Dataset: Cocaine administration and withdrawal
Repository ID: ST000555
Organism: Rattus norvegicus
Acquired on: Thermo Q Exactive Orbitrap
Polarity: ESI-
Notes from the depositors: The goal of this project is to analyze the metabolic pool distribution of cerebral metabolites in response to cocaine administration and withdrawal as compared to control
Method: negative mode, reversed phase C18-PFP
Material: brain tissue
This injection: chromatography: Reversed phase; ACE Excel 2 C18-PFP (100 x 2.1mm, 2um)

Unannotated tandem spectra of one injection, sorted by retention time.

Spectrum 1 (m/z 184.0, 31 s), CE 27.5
Product m/z     rel_int
-----------------------
      167.1          14
      165.1          87
      154.7          10
      153.9           5
      153.0          20
      140.1          41
      139.1          89
      137.2           4
      135.2          14
      125.0          25
      124.3          26
      109.2          11
      107.9           6
      101.0          18
       97.1          16
       92.0           9
       88.9         100
       84.7           8
       69.1           5
       57.0           6

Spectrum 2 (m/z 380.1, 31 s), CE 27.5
Product m/z     rel_int
-----------------------
      362.1           8
      336.0          19
      335.0           5
      283.1          10
      282.0         100
      264.1           4
      158.9           9

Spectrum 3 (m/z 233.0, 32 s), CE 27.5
Product m/z     rel_int
-----------------------
      215.1           5
      171.0          17
      144.9         100

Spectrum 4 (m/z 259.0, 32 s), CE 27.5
Product m/z     rel_int
-----------------------
      241.0         100

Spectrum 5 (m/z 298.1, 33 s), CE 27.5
Product m/z     rel_int
-----------------------
      280.0         100
      236.0          22
      157.0          27

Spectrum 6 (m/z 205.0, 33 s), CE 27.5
Product m/z     rel_int
-----------------------
      187.0          85
      161.0           6
      124.9         100

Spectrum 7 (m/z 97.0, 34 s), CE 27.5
Product m/z     rel_int
-----------------------
       97.0         100
       79.0           1

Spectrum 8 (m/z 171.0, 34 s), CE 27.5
Product m/z     rel_int
-----------------------
      171.0           6
      126.9          31
       78.9         100

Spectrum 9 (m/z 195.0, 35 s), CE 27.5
Product m/z     rel_int
-----------------------
      177.0         100
       96.9           4

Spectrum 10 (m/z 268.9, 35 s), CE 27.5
Product m/z     rel_int
-----------------------
      170.9         100

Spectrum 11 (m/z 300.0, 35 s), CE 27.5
Product m/z     rel_int
-----------------------
      282.0          94
      264.0          16
      200.9           6
      199.0         100
      184.1          10
       96.8          69

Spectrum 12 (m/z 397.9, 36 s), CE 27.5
Product m/z     rel_int
-----------------------
      300.0         100
